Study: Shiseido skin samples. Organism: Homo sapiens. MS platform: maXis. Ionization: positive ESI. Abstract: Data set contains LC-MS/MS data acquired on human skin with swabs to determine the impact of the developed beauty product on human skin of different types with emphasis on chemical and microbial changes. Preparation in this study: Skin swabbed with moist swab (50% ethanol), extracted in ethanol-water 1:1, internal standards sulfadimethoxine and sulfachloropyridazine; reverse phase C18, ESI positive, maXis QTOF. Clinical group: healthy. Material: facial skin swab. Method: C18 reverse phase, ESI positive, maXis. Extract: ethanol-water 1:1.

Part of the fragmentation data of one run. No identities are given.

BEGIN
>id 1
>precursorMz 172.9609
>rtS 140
  125.7752(1818)
  133.9645(9999)
  135.9247(9594)
  165.4452(1111)
END

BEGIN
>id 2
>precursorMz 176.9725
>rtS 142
  121.0312(3913)
  136.0702(3913)
  140.9542(6379)
  141.9581(7004)
  149.9774(3818)
  151.0463(3864)
  152.9205(869)
  157.9980(7103)
  159.9698(9999)
  174.9623(1981)
  174.9836(2753)
END

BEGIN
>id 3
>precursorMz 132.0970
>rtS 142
  86.0944(3940)
  100.0297(549)
  100.0429(573)
  113.9620(3066)
  114.8730(449)
  132.0994(9999)
END

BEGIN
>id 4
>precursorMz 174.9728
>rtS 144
  97.0013(8127)
  146.0212(9999)
  156.9751(7813)
  158.9650(7711)
  162.9562(1874)
END

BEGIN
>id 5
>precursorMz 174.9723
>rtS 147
  94.9682(1226)
  130.0379(5659)
  133.9800(9999)
END

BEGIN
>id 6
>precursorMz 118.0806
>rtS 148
  118.0364(1816)
  118.0859(9999)
END

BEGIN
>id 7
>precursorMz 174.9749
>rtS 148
  106.9879(2488)
  107.0062(395)
  125.0198(488)
  128.1449(419)
  138.9652(4233)
  140.9730(2093)
  156.9713(1675)
  158.0059(1744)
  174.9767(9999)
END

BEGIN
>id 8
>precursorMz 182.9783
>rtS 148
  96.9976(2766)
  97.0627(3191)
  159.9691(9999)
  163.9590(2583)
  164.9692(3069)
  168.9645(2279)
  172.9380(2066)
END

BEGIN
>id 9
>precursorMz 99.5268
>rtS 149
  79.0159(9999)
  86.9105(1837)
END

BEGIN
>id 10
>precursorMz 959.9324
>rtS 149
  450.3843(5251)
  640.7119(3095)
  736.5675(2735)
  746.7454(1942)
  756.5767(2735)
  762.1926(4245)
  784.1835(6982)
  798.6496(4895)
  823.3168(4532)
  847.0605(5830)
  858.0729(9999)
  910.5997(3311)
  954.6339(1799)
  957.9852(1942)
END

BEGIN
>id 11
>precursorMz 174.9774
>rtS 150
  119.0582(270)
  138.9597(2461)
  148.0490(1664)
  152.0316(1195)
  155.8682(256)
  156.9729(1038)
  157.0432(868)
  157.9652(782)
  174.9810(9999)
END

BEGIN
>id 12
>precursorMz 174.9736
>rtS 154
  98.9901(8094)
  123.9898(9999)
  130.0360(2762)
  133.9736(1714)
  139.9597(7237)
END

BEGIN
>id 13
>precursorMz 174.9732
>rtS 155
  87.0433(9733)
  106.9915(7910)
  130.0367(5738)
  134.9732(9999)
  156.9736(3998)
END

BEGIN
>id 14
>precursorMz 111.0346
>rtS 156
  87.0014(7340)
  97.0261(9999)
END

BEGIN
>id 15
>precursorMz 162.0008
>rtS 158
  125.9847(9999)
  143.9974(7377)
END

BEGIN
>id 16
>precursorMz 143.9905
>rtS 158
  83.0202(2573)
  84.9602(9999)
  97.9545(3034)
  102.9687(4594)
  121.0170(2890)
  122.0073(2225)
  125.9837(3440)
  126.0020(1416)
END

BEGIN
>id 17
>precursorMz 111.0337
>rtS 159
  79.0132(9272)
  88.0203(6288)
  91.0273(1532)
  97.0237(9999)
END

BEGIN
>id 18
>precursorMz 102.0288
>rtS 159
  79.0156(1888)
  84.9577(3244)
  88.0235(9999)
  91.0250(3156)
  92.8732(531)
  97.0269(7489)
END

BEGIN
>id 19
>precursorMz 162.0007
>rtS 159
  84.9546(8367)
  125.9892(9999)
  138.9895(9386)
  143.9905(6735)
  144.9970(6528)
END

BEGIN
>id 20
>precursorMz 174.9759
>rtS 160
  135.0527(1830)
  150.0443(2005)
  152.9932(1478)
  156.9808(877)
  157.0040(727)
  157.8006(1254)
  157.9633(3032)
  158.9707(2306)
  160.0972(451)
  174.9765(9999)
END

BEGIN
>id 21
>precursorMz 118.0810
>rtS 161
  91.0297(1698)
  100.0270(1526)
  118.0846(9999)
END

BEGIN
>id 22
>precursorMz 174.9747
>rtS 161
  116.0046(3793)
  158.0031(9999)
END

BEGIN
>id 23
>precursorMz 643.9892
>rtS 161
  270.8746(4962)
  324.8522(2519)
  338.8351(5480)
  357.8600(6963)
  418.8731(5927)
  450.8725(3778)
  500.6972(5776)
  508.4682(3630)
  520.7675(6369)
  524.3403(7259)
  542.0136(3851)
  564.5371(9999)
  585.7436(3554)
  590.7637(2964)
END

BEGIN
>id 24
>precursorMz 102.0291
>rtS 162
  84.9568(2717)
  88.0238(9999)
  97.0367(1849)
END

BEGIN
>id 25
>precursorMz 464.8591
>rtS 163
  287.9438(5262)
  298.9211(6162)
  322.8883(6089)
  324.8672(9999)
  356.8234(5262)
  367.8559(6089)
  406.9200(5485)
  407.9045(6388)
  428.8569(5711)
  429.0561(5186)
  430.8531(7669)
  435.3531(7065)
  446.8470(5863)
  449.2375(5036)
END

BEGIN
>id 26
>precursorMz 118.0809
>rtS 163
  118.0860(9999)
END

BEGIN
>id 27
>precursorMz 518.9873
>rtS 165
  206.9914(2130)
  262.8760(2573)
  359.2547(1953)
  395.4733(2722)
  398.0414(2101)
  413.9020(2012)
  426.9698(2071)
  460.3127(3283)
  465.0957(3579)
  474.8264(2839)
  498.4916(7128)
  507.5047(9999)
  511.6110(3491)
  516.4911(3254)
END

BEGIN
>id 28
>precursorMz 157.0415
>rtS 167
  116.0023(9270)
  138.9890(6014)
  143.1487(1449)
  147.8353(1304)
  151.9867(9999)
  157.0450(4201)
END

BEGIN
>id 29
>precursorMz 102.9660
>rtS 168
  79.0168(9999)
  84.9614(4865)
  88.0222(3874)
  91.0285(4594)
  97.0290(9232)
  100.0305(9457)
END

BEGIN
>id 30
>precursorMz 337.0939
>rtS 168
  192.1353(4956)
  223.0206(4435)
  244.8255(3043)
  294.9203(7477)
  308.9090(9999)
  314.8956(8263)
  329.2016(8088)
  335.1994(8001)
END
